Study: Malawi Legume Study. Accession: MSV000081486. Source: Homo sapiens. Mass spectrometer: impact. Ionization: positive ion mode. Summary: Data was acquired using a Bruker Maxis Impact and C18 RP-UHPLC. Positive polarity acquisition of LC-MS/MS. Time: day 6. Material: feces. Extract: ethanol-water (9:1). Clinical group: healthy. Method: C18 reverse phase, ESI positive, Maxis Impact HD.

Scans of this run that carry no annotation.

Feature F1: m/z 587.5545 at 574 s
strong (>30%): 311.2944 331.2608
medium (5-30%): 90.9782 111.0803 123.1208 125.1276 136.1269 137.1303 163.1465 184.8863 216.9159 226.9509 227.1945 232.0551 263.1254 263.2324 265.2523 277.2203 281.2599 305.2416 335.9530 419.1510 427.6536 584.3958 584.7341 585.0364 585.2897 585.3991

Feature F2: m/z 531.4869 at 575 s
strong (>30%): 531.4847
medium (5-30%): 90.9768 158.9625 226.9504
weak (<5%): 132.9859 137.0563 151.1156 184.8893 192.0590 208.9545 213.0217 227.0225 233.9183 235.9675 256.1340 259.0021 268.9633 294.9524 298.8715 341.0197 362.9174 395.2058 421.8396 434.9521 495.3253 518.5624 529.2089 529.3907

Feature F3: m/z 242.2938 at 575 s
strong (>30%): 85.1000 107.9645 133.9637 160.9651 160.9995 162.0627 174.0119 178.9800 195.9686 202.1298 233.9031 235.8757

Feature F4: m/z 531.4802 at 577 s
strong (>30%): 226.9481 531.4865
weak (<5%): 90.9770 148.0077 153.0104 158.9603 164.1135 192.9004 201.0543 205.0830 256.9694 280.9881 294.9212 317.8780 337.0630 345.6696 363.0006 368.9793 369.2172 397.0176 412.8756 424.2902 448.9496 450.8920 464.9893 467.0551 529.3546 529.9374

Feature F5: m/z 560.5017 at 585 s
strong (>30%): 560.4980
medium (5-30%): 90.9760 158.9549 197.0870 223.1032 226.9630 245.2213 257.0067 269.1174 282.2731 309.2807 388.3604 404.9612 428.9535 557.3553 558.3740
weak (<5%): 139.1084 143.1013 167.0589 189.1586 190.0175 200.9454 263.2053 263.2401 299.9902 324.9905 326.8791 516.3571

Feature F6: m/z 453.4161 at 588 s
strong (>30%): 80.9469 83.0605 104.0091 108.9850 134.0995 139.1484 145.0890 158.9633 166.1275 177.0922 184.1294 195.9723 216.1060 224.1347 241.9753 252.8708 252.9719 270.3286 281.1462 293.1178 295.9031 317.0066 322.0586 386.1775 386.9434 399.1515 407.4093 436.4102

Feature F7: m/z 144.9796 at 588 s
strong (>30%): 121.9660
medium (5-30%): 131.9615 144.9810
weak (<5%): 123.9651

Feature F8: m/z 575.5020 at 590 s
strong (>30%): 575.5035
medium (5-30%): 90.9729 308.2043 334.2707 336.9286 372.0916 504.9870 573.3704 573.4853
weak (<5%): 87.9776 101.0693 123.0397 165.0120 169.0112 181.0578 200.9545 275.0274 337.1151 341.0402 371.8961 385.8562 386.9823 421.0389 436.9712 526.9412 572.8727 573.3018 573.9188

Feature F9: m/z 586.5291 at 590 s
strong (>30%): 216.9184 226.9526 586.5210
medium (5-30%): 80.9481 137.1340 148.0094 158.9652 234.1236 236.2320 237.2065 258.0092 259.0524 263.2358 264.2532 283.2601 309.2888 331.1761 345.7321 372.2260 391.1943 400.0050 407.1796 407.2489 416.3822 417.0631 520.1835 583.3687 583.4071

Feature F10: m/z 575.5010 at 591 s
strong (>30%): 575.5032
medium (5-30%): 573.3613
weak (<5%): 80.9473 90.9787 158.9630 200.9515 204.9947 229.1393 250.2593 256.9139 270.9891 273.0624 279.1173 280.0970 283.9611 324.3265 333.2654 340.9669 425.3056 441.9865 460.9660 471.0768 473.2715 511.0326 554.1734 572.3754 573.4874 573.5436

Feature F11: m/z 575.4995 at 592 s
strong (>30%): 575.5020
medium (5-30%): 90.9756 226.9539 265.2167 573.2986 573.3495
weak (<5%): 82.9417 172.9763 174.0502 236.9819 242.8549 251.1615 258.9627 305.9488 315.1220 320.8904 333.2804 345.6796 373.1451 409.0147 424.1208 437.0152 504.9642 516.1393 534.0265 551.7224 552.9362 573.9294

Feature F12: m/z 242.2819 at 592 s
strong (>30%): 242.2840
medium (5-30%): 82.0737 90.9769 107.9703 172.9777 174.0274 182.0734 184.8867 195.9750 217.1274 226.1096
weak (<5%): 83.0846

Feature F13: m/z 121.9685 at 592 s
strong (>30%): 121.9659
medium (5-30%): 121.3232 122.0705 122.0960

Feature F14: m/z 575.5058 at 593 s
strong (>30%): 575.5007
medium (5-30%): 90.9756 205.0813 282.9763 298.2926 300.7845 313.3268 326.2846 333.2808 336.9476 337.0765 386.8681 475.4318 482.2585 537.0329 573.3629 573.4225
weak (<5%): 171.9959 200.9394 226.9447 345.0755 363.8732 369.1836 413.3670 445.2461 461.8708 506.8655 572.4388

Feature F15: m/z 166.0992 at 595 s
strong (>30%): 124.0871 166.0980
medium (5-30%): 107.0629 125.0709 125.0885 151.0125
weak (<5%): 81.0434 84.0457 95.0859 121.0756 121.9696 122.0707 123.0922 148.0856 149.0733 150.1124 153.1538

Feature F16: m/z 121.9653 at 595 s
strong (>30%): 121.9649 122.0973
medium (5-30%): 121.9362 122.0275 122.0743

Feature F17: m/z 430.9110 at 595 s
strong (>30%): 90.9761 158.9610 226.9506
medium (5-30%): 83.0856 107.9639 116.1110 126.0292 133.9825 159.9652 174.9358 184.8913 191.0170 227.9183 227.9605 252.8910 285.0701 294.9418 298.9807 311.2845 313.2374 329.2438 363.9860 428.3008 429.0756 429.2138 429.2525 429.3284 429.3936

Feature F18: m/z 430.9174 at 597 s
strong (>30%): 90.9776 158.9641 226.9523
medium (5-30%): 155.0751 159.9554 170.0338 205.1280 221.0832 226.9112 227.9686 261.0773 269.0604 278.9775 292.9895 307.1195 345.1894 415.2744 428.2697 428.3097 429.2836
weak (<5%): 80.9451 228.9410 259.0400 283.1501 295.0755 345.2358 385.1566 429.1735

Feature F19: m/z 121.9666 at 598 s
strong (>30%): 121.9647
medium (5-30%): 79.0554 106.0649

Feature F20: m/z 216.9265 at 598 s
strong (>30%): 90.9775 158.9626 175.1144 176.1000 215.1267 215.2366
medium (5-30%): 80.9465 148.9346

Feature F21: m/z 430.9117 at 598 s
strong (>30%): 158.9621 226.9494
medium (5-30%): 90.9741 124.0438 184.9874 191.0263 216.9263 271.1124 302.2346 333.1754 363.1380 415.1810 428.3089 428.3886 429.2766
weak (<5%): 81.0682 161.0175 170.0259 218.9245 260.1388 293.1638 294.9515 318.0076 322.1160 363.1961 389.0294 429.2419 429.3374

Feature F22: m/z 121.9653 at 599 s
strong (>30%): 121.9658
weak (<5%): 107.0605

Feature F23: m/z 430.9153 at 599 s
strong (>30%): 158.9641 226.9521 429.2849
medium (5-30%): 90.9775 160.9712 226.8729 252.8687 320.8510 384.9762 429.1624
weak (<5%): 129.9834 169.0355 180.9880 190.0224 194.0394 226.9040 233.9733 293.0293 294.9287 305.9711 317.8772 321.1365 343.1255 343.1984 362.9249 366.9701 387.2918 413.0071

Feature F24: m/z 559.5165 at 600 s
strong (>30%): 559.5164
medium (5-30%): 90.9787 133.9728 158.9617 170.0307 172.9937 190.0209 196.9757 215.1222 216.9236 226.9511 237.0711 243.1187 320.8676 322.1489 334.7575 343.9125 347.9742 354.8997 369.2265 390.9570 510.2422 516.8997 556.4360 557.2244 557.5044 557.5786 557.6255

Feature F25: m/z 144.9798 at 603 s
strong (>30%): 121.9656 144.9824
medium (5-30%): 131.9626
weak (<5%): 123.9648

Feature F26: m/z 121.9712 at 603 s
strong (>30%): 83.0584

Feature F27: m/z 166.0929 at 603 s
strong (>30%): 124.0868
medium (5-30%): 80.9494 83.0644 124.0519 125.0737 148.0840 150.0536 151.0161
weak (<5%): 84.0434 149.0712

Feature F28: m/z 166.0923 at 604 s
strong (>30%): 124.0875
medium (5-30%): 84.0449 125.0828 149.0891
weak (<5%): 107.0608 120.9752 148.0875 150.0711

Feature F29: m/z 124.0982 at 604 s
strong (>30%): 83.0621

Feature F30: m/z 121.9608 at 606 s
strong (>30%): 80.9385

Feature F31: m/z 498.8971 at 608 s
strong (>30%): 158.9635 226.9497
medium (5-30%): 90.9752 101.0741 119.0055 162.9967 169.0217 175.1339 212.0400 217.0839 226.8885 227.9613 241.2256 294.9425 320.9583 333.1264 357.0982 360.9555 362.9282 418.9898 430.9203 496.2162 496.3250 496.5897 496.8163 496.9308 497.2375 497.3228

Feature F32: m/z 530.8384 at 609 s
strong (>30%): 90.9762 158.9632 226.9505
medium (5-30%): 122.9871 152.9688 168.1845 184.9862 191.0151 200.9552 235.9277 247.0176 258.9204 259.0032 259.9485 296.9081 314.9383 323.0694 333.0473 348.9406 352.2325 365.0206 395.2871 415.9119 461.2380 463.0934 472.2402 527.5467 528.3104

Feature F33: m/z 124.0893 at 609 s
strong (>30%): 124.0868
weak (<5%): 83.0599 107.0607

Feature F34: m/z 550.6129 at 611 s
strong (>30%): 298.3459
medium (5-30%): 90.9768 107.9638 135.1001 185.8848 194.7950 217.0313 226.9071 250.1751 281.7639 296.3294 297.3372 299.3467 300.3524 305.1628 332.8952 344.8370 345.0089 345.2495 383.0229 415.8634 422.9496 433.2958 481.2066 492.0000 505.2938 513.0517 548.2949

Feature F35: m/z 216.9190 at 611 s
strong (>30%): 80.9475
medium (5-30%): 80.0461 82.9360 87.9783 118.0474 148.9344 148.9796 153.1286 200.9404

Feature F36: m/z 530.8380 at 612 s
strong (>30%): 226.9503
medium (5-30%): 90.9782 158.9646 195.9679 362.9371
weak (<5%): 101.0712 104.0072 107.9689 161.1156 191.0006 258.8862 283.7545 332.9342 394.9681 436.9370 438.9098 476.5710 483.2106

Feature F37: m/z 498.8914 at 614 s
strong (>30%): 226.9520
medium (5-30%): 87.9771 90.9767 158.9671 182.8917 184.8920 190.9516 236.1359 279.0972 325.1784 328.8793 362.9346 428.9757 438.4240 454.9747 496.2984 496.3407 496.8477
weak (<5%): 176.9715 216.9241 253.1034 294.9380 295.8948 311.1372 354.9950 429.0262 443.1182 497.2429

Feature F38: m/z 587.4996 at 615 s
strong (>30%): 587.5018
medium (5-30%): 318.6907 321.9261 352.9051 545.1352
weak (<5%): 200.9410 204.9578 207.9774 213.0157 221.0414 226.9465 247.8310 249.9109 251.0094 256.9630 264.1286 320.8702 418.9406 428.9214 429.1759 449.0486 455.2180 494.8810 497.9177 570.3463 584.2618 584.9053 585.0192

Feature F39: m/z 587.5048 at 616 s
strong (>30%): 587.5034
medium (5-30%): 226.9510 352.8948
weak (<5%): 80.9414 101.0764 133.1027 173.9866 226.2004 226.8747 235.9609 284.9164 285.2799 295.2026 313.1434 323.9160 331.9505 383.0607 399.1956 451.1102 451.2880 487.4549 494.8882 496.9778 516.9594 543.3824 584.8875 585.1647 585.4972

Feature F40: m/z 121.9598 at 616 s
strong (>30%): 106.8574

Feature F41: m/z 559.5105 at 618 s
strong (>30%): 559.5169
medium (5-30%): 90.9746 216.9199 226.9468 515.3226
weak (<5%): 158.9642 179.0705 190.9657 217.0418 223.0907 225.1050 254.9834 256.1234 275.2321 295.8967 296.9093 301.2961 336.9192 355.0728 369.2896 379.9598 390.9563 412.0401 418.9869 421.7920 458.2901 474.8927 495.2481

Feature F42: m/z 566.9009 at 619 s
strong (>30%): 226.9523 362.9254
medium (5-30%): 87.9793 90.9751 107.9660 158.9625 181.0863 195.9687 203.0292 228.9544 276.1932 280.2700 283.2639 284.2942 294.9457 295.8979 296.9785 310.3123 397.1327 430.8898 432.8727 480.9529 500.9766 529.0519 529.5057 564.3636 564.6591 565.2870

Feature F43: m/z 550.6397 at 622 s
strong (>30%): 298.3465
medium (5-30%): 107.9671 146.9928 163.1492 172.0483 209.1030 216.9227 219.0588 226.9480 233.0215 257.0287 264.2670 275.0988 296.3255 299.3470 300.3487 326.3822 336.2287 342.6705 345.2388 354.9648 373.2354 386.9749 490.9235 528.0997 544.3628 547.4391 548.0826

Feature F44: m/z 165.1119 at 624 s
strong (>30%): 124.0871
medium (5-30%): 84.0437 104.8728 124.0490 125.0818 126.0836 134.9698 148.0828 165.1118
weak (<5%): 121.0862

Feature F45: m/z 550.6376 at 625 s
strong (>30%): 550.6297
medium (5-30%): 298.3462
weak (<5%): 104.0144 177.1079 193.0897 211.2104 218.9044 219.9232 241.9747 260.9375 299.3510 313.0219 316.2013 363.4213 367.9080 379.9146 381.0409 383.1327 388.8061 422.9004 441.1942 458.1581 464.2264 468.9843 479.1893 487.3841 548.5672 548.5986

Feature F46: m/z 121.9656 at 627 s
strong (>30%): 121.9647
medium (5-30%): 83.0577

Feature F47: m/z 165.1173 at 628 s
strong (>30%): 124.0854 165.1142
medium (5-30%): 80.0480 83.0580 84.0431 90.9742 125.0762 137.1075 148.0882

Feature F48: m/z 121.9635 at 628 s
strong (>30%): 121.9656
weak (<5%): 90.9398 95.0738

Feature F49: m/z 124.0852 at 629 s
strong (>30%): 124.0869
weak (<5%): 83.0589 84.0427 84.0771 107.0625 119.1292 121.8555

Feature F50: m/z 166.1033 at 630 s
strong (>30%): 124.0869
medium (5-30%): 84.0424 125.0738 137.0932 148.0831
weak (<5%): 123.0802 126.0558 149.0737

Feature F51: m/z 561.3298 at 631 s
strong (>30%): 559.5172
medium (5-30%): 559.3762
